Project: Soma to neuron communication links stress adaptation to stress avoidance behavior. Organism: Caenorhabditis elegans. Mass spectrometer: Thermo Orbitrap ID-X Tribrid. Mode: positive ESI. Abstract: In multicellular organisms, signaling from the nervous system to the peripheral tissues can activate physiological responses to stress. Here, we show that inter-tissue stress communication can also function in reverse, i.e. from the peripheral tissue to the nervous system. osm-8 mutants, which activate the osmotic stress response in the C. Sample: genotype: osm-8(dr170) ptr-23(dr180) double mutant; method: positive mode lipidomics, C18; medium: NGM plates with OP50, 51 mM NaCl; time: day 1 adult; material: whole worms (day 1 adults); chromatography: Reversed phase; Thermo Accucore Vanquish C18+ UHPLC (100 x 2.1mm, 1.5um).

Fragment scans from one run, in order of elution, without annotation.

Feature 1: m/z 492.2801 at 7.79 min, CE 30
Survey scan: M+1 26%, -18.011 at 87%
tall: [82.9565, 87.9459, 88.1122, 102.1280, 138.8313, 173.2136, 243.1639, 361.0109, 418.9894]

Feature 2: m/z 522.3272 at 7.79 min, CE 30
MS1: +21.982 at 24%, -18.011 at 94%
tall: [88.1122, 94.2905, 97.1624, 155.8722, 164.5237, 280.7955]

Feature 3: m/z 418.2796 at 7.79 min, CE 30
tall: [54.1063, 83.9408, 88.1122, 98.4184, 139.1838, 169.2660]

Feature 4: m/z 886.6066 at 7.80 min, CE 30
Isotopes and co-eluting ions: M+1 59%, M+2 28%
tall: [184.0733]
short: [113.1832, 114.6890, 779.8865]

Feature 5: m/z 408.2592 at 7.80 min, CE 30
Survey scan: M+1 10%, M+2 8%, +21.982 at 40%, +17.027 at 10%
tall: [61.0203, 65.8929, 74.0053, 77.9098, 79.1137, 81.0261, 88.1124, 92.9030, 99.0841, 100.9660, 118.1261, 128.1721, 129.0668, 133.9105, 138.9140, 146.1889, 153.8078, 158.8915, 198.8986, 207.0874, 209.0471, 211.9050, 215.2309, 221.0116, 221.7462, 237.7881, 248.0631, 250.0627, 255.1317, 264.1979, 271.7346, 281.0664, 327.7457, 329.7209, 367.0809, 388.0374]

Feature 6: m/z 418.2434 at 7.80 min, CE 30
tall: [75.9962, 79.0383, 88.1120, 112.0908, 157.1779, 210.2444]

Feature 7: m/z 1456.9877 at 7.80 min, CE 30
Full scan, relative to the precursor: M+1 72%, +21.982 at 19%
tall: [184.0732]
medium: [165.0652, 429.5108, 457.8960, 504.9630, 644.4866, 649.6612, 862.7159, 1207.4664]

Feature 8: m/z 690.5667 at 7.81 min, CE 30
tall: [184.0731]
medium: [355.2630]
short: [86.0962, 185.0761, 337.2521]

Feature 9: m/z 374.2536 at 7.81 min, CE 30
tall: [62.0507, 74.0969, 88.1119, 109.0643, 110.0692, 204.0460]

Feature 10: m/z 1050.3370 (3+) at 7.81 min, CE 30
tall: [1050.3430]
medium: [216.1233, 285.1818, 291.9412, 298.2009, 367.2570, 385.2690, 440.2118, 485.2878, 499.2996, 517.3600, 533.3361, 568.3620, 574.3688, 605.0776, 768.4683, 817.0215, 850.5638, 884.2247, 911.9277, 978.9731, 979.2996, 1416.9484, 1483.3761, 2037.0280, 2427.7727]
short: [246.7163, 376.2652]

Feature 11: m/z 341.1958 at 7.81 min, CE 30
tall: [56.7918, 76.0492, 93.0549, 136.9334]

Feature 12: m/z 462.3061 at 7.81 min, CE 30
tall: [63.6735, 88.1121, 98.4452, 101.3857, 105.3149, 282.8289]

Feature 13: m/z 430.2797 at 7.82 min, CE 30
tall: [60.0286, 88.1117, 126.4047, 144.2890, 153.4255, 201.6324, 241.4155, 263.6563]

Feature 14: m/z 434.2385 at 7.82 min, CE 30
tall: [81.1102, 82.1154, 88.1123, 99.0441, 207.8414, 252.7220, 354.9856]

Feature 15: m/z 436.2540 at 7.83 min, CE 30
tall: [149.0230]
medium: [65.2964, 93.5485, 101.0888, 148.3336]

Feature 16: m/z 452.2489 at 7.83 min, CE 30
tall: [55.0414, 88.1124, 127.1567, 303.9451, 331.6953]

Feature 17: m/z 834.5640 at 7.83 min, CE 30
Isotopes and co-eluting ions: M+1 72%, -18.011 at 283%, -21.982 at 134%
tall: [184.0731]
medium: [651.4952, 834.5620]
short: [96.0048, 463.9207, 775.4885]

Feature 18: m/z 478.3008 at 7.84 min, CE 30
tall: [88.1119]
medium: [127.8808, 176.8140, 244.1272, 245.7333]

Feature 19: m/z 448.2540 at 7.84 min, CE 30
tall: [54.5886, 71.9241, 88.1119, 89.3369, 129.4861, 350.6488]
medium: [60.3997, 67.6277, 133.3582, 141.4486, 198.8327, 222.3295]

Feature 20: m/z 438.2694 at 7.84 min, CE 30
tall: [62.5934, 89.0595, 92.4523, 113.8776, 139.7924, 262.7595]

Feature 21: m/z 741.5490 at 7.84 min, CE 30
tall: [184.0733]
medium: [88.1120, 185.0767]
short: [84.9460, 146.9814]

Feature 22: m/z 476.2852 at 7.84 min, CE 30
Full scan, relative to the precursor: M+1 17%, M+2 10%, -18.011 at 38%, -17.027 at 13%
tall: [54.8016, 57.3257, 59.0603, 88.1120, 89.3618, 99.1513, 125.2033, 140.6291, 285.5135]

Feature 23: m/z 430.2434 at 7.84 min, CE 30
tall: [88.1119, 102.1276, 117.0391, 242.7500, 259.0020]

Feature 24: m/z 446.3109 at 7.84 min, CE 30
tall: [57.9158, 88.1120, 153.0252, 248.7264]

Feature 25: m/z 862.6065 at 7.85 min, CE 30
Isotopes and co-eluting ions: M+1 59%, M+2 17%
tall: [184.0732]
short: [125.0000, 185.0762, 247.1359, 473.9181, 804.5512]

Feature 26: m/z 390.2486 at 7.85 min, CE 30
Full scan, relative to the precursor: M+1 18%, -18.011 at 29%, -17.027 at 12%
tall: [149.0232]
medium: [67.5738, 88.1118, 88.8376, 105.5934, 169.0846, 213.2878]

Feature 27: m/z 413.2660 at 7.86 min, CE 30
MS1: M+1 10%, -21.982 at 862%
tall: [301.1398, 352.3556, 413.2685]
medium: [54.1350, 55.8392, 87.2992, 92.6855, 119.7801, 136.7345, 180.5658, 228.3145]

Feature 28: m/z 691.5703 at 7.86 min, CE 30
tall: [184.0732]
medium: [185.0766, 355.2628, 356.2667]
short: [220.2006, 371.4007, 435.2207, 496.2278]

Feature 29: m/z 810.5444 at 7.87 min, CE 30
tall: [184.0732]
short: [86.0962, 197.8535, 435.9308, 810.5380]

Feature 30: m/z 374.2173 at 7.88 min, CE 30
tall: [50.7298, 51.4241, 70.1901, 88.1118, 93.0139, 108.1951, 180.5066, 216.5695, 338.1472]

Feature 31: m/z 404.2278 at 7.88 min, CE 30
tall: [71.7793, 88.1120, 106.6273, 111.4466, 135.5873, 195.3063]

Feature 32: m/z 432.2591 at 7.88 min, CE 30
tall: [85.8688, 88.1122, 219.1718, 331.8456]

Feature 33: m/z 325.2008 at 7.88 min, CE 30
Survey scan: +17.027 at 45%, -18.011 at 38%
tall: [55.9525, 73.3529, 105.5083, 111.4427, 126.5879]

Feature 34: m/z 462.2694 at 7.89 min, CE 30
tall: [56.3751, 95.6389, 119.7032, 223.5843]

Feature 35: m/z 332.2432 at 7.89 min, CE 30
tall: [50.2990, 56.6035, 56.8493, 63.7334, 86.1904, 94.6417, 94.8166, 105.5669, 128.7023, 129.3496, 215.8959, 318.2603]

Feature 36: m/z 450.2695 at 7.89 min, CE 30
tall: [88.1122, 123.5738, 151.7811, 220.5442]

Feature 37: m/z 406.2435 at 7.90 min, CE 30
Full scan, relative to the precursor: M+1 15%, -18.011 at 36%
tall: [57.1608, 71.1991, 87.3686, 276.0291, 278.2505, 365.4237]

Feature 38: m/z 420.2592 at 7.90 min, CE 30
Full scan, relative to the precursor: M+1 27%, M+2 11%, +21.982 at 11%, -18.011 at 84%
tall: [51.0932, 146.0955, 197.6070, 233.9828, 250.2424, 287.4006]

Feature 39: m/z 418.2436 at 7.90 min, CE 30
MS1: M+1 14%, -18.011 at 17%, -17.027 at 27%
tall: [85.9571, 88.1118, 97.0641, 99.0434, 134.8885, 164.1851, 275.9338]

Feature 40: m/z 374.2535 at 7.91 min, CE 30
tall: [51.0436, 53.9299, 53.9331, 62.0769, 65.0366, 69.0931, 70.0157, 73.0164, 76.9608, 77.9647, 80.9877, 83.0251, 83.9454, 85.9463, 88.1116, 91.8621, 113.9770, 114.1541, 123.0795, 136.9731, 139.9440, 174.8243, 181.8925, 183.9825, 213.1564, 219.8273, 242.8446, 293.8805, 300.2182, 305.2651, 305.8604, 308.8088, 323.1933, 346.6877, 352.2007, 365.0323]
